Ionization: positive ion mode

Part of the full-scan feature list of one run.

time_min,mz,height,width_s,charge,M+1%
16.68,591.553,3.2e1,8,-,-
16.68,783.592,3.2e1,4,-,-
16.68,526.534,3.2e1,4,-,-
16.68,635.630,2.1e1,3,-,-
16.68,184.986,1.8e1,4,-,-
16.68,583.600,1.6e1,4,-,-
16.68,158.969,1.3e1,7,-,-
16.68,492.460,1.1e1,4,-,-
16.68,628.587,3.2e1,3,-,-
16.68,678.673,2.7e1,8,-,-
16.68,633.601,2.1e1,10,-,-
16.68,643.598,1.6e1,6,-,-
16.68,505.442,1.3e1,4,-,-
16.69,568.580,4.1e1,5,-,-
16.69,273.170,3.8e1,6,-,-
16.69,562.538,3.0e1,3,-,-
16.69,652.677,2.3e1,4,-,-
16.69,585.490,1.8e1,6,-,-
16.70,621.622,2.8e1,5,-,-
16.71,577.538,2.5e1,5,-,-
16.71,406.331,1.9e1,4,-,-
16.71,504.450,1.5e1,4,-,-
16.71,511.512,1.5e1,3,-,-
16.71,143.958,1.2e1,5,-,-
16.71,491.425,1.2e1,5,-,-
16.71,571.597,1.1e1,5,-,-
16.71,725.662,1.0e1,4,-,-
16.71,140.995,8.1e0,4,-,-
16.72,574.532,3.5e1,4,-,-
16.72,644.602,2.9e1,7,1,60
16.72,553.551,2.7e1,4,-,-
16.72,607.594,2.6e1,5,-,-
16.72,647.629,2.4e1,5,-,-
16.72,587.528,2.0e1,5,-,-
16.72,449.373,1.0e1,5,-,-
16.73,554.570,3.3e1,4,-,-
16.73,545.488,2.5e1,4,-,-
16.73,112.088,2.2e1,12,-,-
16.73,570.469,1.9e1,8,-,-
16.73,655.592,1.3e1,5,-,-
16.73,470.461,9.1e0,3,-,-
16.73,552.542,4.2e1,10,-,-
16.73,534.507,2.6e1,7,-,-
16.73,575.528,2.2e1,5,-,-
16.73,649.659,2.2e1,5,-,-
16.73,129.987,1.3e1,5,-,-
16.73,707.719,9.1e0,4,-,-
16.74,566.567,4.4e1,6,-,-
16.74,602.558,3.7e1,8,-,-
16.74,659.626,2.5e1,6,-,-
16.74,729.700,9.1e0,3,-,-
16.75,591.567,2.8e1,8,-,-
16.75,572.509,2.2e1,5,-,-
16.75,399.308,1.4e1,3,-,-
16.75,259.156,1.3e1,3,-,-
16.75,475.399,7.1e0,5,-,-
16.76,547.502,2.5e1,5,-,-
16.76,532.477,2.2e1,7,-,-
16.76,716.697,2.1e1,5,-,-
16.76,477.422,1.7e1,4,-,-
16.76,226.957,1.3e1,6,-,-
16.76,173.083,1.0e1,4,-,-
16.77,674.652,2.8e1,11,-,-
16.77,498.505,2.1e1,4,-,-
16.77,157.088,1.1e1,3,-,-
16.78,146.982,3.2e1,7,-,-
16.78,553.539,2.8e1,12,-,-
16.78,612.620,2.7e1,6,-,-
16.78,570.588,2.4e1,4,-,-
16.78,577.557,2.3e1,5,-,-
16.78,184.989,9.1e0,3,-,-
16.78,514.537,8.1e0,4,-,-
16.79,579.572,3.6e1,6,-,-
16.79,182.195,3.4e1,9,-,-
16.79,662.666,3.3e1,6,1,55
16.79,666.649,3.0e1,4,-,-
16.79,616.575,3.0e1,5,-,-
16.79,572.521,2.1e1,6,-,-
16.79,646.620,3.2e1,3,-,-
16.79,571.499,2.2e1,10,-,-
16.80,129.988,1.6e1,4,-,-
16.80,685.653,1.0e1,5,-,-
16.80,542.452,6.1e0,4,-,-
16.81,648.633,4.3e1,6,-,-
16.81,537.172,4.0e1,5,-,-
16.81,624.627,3.5e1,5,-,-
16.81,170.098,2.0e1,9,-,-
16.81,629.571,1.8e1,6,-,-
16.82,632.602,3.7e1,3,-,-
16.82,524.523,3.2e1,6,-,-
16.82,136.024,3.2e1,6,-,-
16.82,570.486,1.6e1,3,-,-
16.82,527.527,1.4e1,7,-,-
16.82,158.967,1.2e1,6,-,-
16.83,650.646,4.4e1,7,-,-
16.83,578.566,4.2e1,3,-,-
16.83,702.677,2.4e1,6,-,-
16.83,406.331,2.3e1,5,-,-
16.83,542.120,9.7e0,5,-,-
16.84,588.558,3.0e1,4,-,-
16.84,575.536,2.2e1,4,-,-
16.84,556.580,1.9e1,3,-,-
16.84,557.477,1.8e1,7,-,-
16.84,124.089,1.3e1,17,-,-
16.84,622.632,4.5e1,5,1,40
16.84,660.641,3.2e1,7,-,-
16.84,538.166,3.1e1,5,-,-
16.84,525.524,2.1e1,5,-,-
16.85,590.567,4.6e1,2,-,-
16.85,593.588,3.0e1,6,-,-
16.85,700.658,2.2e1,3,-,-
16.85,539.526,2.1e1,4,-,-
16.85,105.958,1.1e1,6,-,-
16.86,610.616,4.1e1,11,-,-
16.86,582.593,3.9e1,11,-,-
16.86,658.629,3.4e1,16,-,-
16.87,538.530,3.7e1,13,-,-
16.87,636.630,3.7e1,5,-,-
16.87,674.658,2.5e1,4,-,-
16.87,149.030,2.3e1,5,-,-
16.87,645.621,2.0e1,3,-,-
16.87,571.484,1.7e1,4,-,-
16.88,596.610,4.3e1,5,-,-
16.88,604.587,3.5e1,7,-,-
16.88,495.474,1.5e1,2,-,-
16.88,494.474,1.4e1,4,-,-
16.88,279.168,1.2e1,6,-,-
16.89,597.606,2.4e1,4,-,-
16.89,103.960,2.3e1,9,-,-
16.89,641.572,1.6e1,3,-,-
16.89,124.091,1.5e1,5,-,-
16.89,697.671,9.1e0,4,-,-
16.90,595.587,3.1e1,4,-,-
16.90,112.095,1.6e1,4,-,-
16.90,564.549,4.7e1,4,-,-
16.90,634.615,4.6e1,4,-,-
16.90,536.518,3.5e1,11,-,-
16.90,149.025,2.4e1,10,-,-
16.90,532.486,1.9e1,5,-,-
16.90,717.713,1.2e1,3,-,-
16.90,484.499,1.1e1,4,-,-
16.91,562.534,4.2e1,5,-,-
16.91,609.620,3.3e1,8,-,-
16.91,553.555,2.7e1,6,-,-
16.91,599.527,2.6e1,5,-,-
16.91,628.585,2.6e1,12,-,-
16.91,560.516,2.3e1,5,-,-
16.91,510.499,2.3e1,5,-,-
16.91,102.095,1.9e1,6,-,-
16.91,732.722,1.8e1,4,-,-
16.91,506.474,1.7e1,5,-,-
16.91,691.700,1.3e1,4,-,-
16.91,105.963,9.1e0,3,-,-
16.92,662.652,4.1e1,8,-,-
16.92,672.638,3.7e1,14,-,-
16.92,551.529,2.1e1,3,-,-
16.92,518.470,2.1e1,9,-,-
16.92,546.498,2.0e1,4,-,-
16.92,352.798,7.1e0,4,-,-
16.93,552.548,4.6e1,5,-,-
16.93,182.191,3.2e1,10,-,-
16.93,637.651,2.9e1,6,-,-
16.93,573.514,2.8e1,11,-,-
16.93,535.499,2.1e1,3,-,-
16.93,542.576,1.4e1,6,-,-
16.93,732.750,1.0e1,9,-,-
16.93,738.667,1.0e1,4,-,-
16.94,634.635,4.4e1,11,-,-
16.94,624.638,3.9e1,8,-,-
16.94,607.592,3.2e1,5,-,-
16.94,561.513,2.7e1,5,-,-
16.94,547.504,2.4e1,5,-,-
16.94,157.091,1.0e1,5,-,-
16.94,441.307,8.3e0,4,-,-
16.95,665.669,2.0e1,4,-,-
16.95,556.466,1.0e1,5,-,-
16.95,608.614,4.7e1,4,-,-
16.95,579.566,3.9e1,9,-,-
16.95,638.658,3.6e1,4,-,-
16.95,548.514,3.5e1,9,-,-
16.95,577.534,2.6e1,4,-,-
16.95,522.501,2.5e1,6,-,-
16.95,560.504,2.4e1,4,-,-
16.95,523.503,2.2e1,4,-,-
16.95,613.562,2.0e1,5,-,-
16.95,112.086,1.9e1,5,-,-
16.95,443.338,1.5e1,6,-,-
16.95,544.480,1.1e1,3,-,-
16.96,570.583,2.6e1,4,-,-
16.96,522.494,2.3e1,4,-,-
16.96,698.666,2.1e1,8,-,-
16.97,650.663,3.8e1,7,-,-
16.97,392.296,1.6e1,5,-,-
16.97,482.470,1.5e1,4,-,-
16.97,124.087,1.4e1,5,-,-
16.97,668.621,1.4e1,4,-,-
16.97,541.440,1.0e1,6,-,-
16.98,636.644,4.2e1,5,-,-
16.98,658.637,2.4e1,5,-,-
16.98,520.490,1.9e1,3,-,-
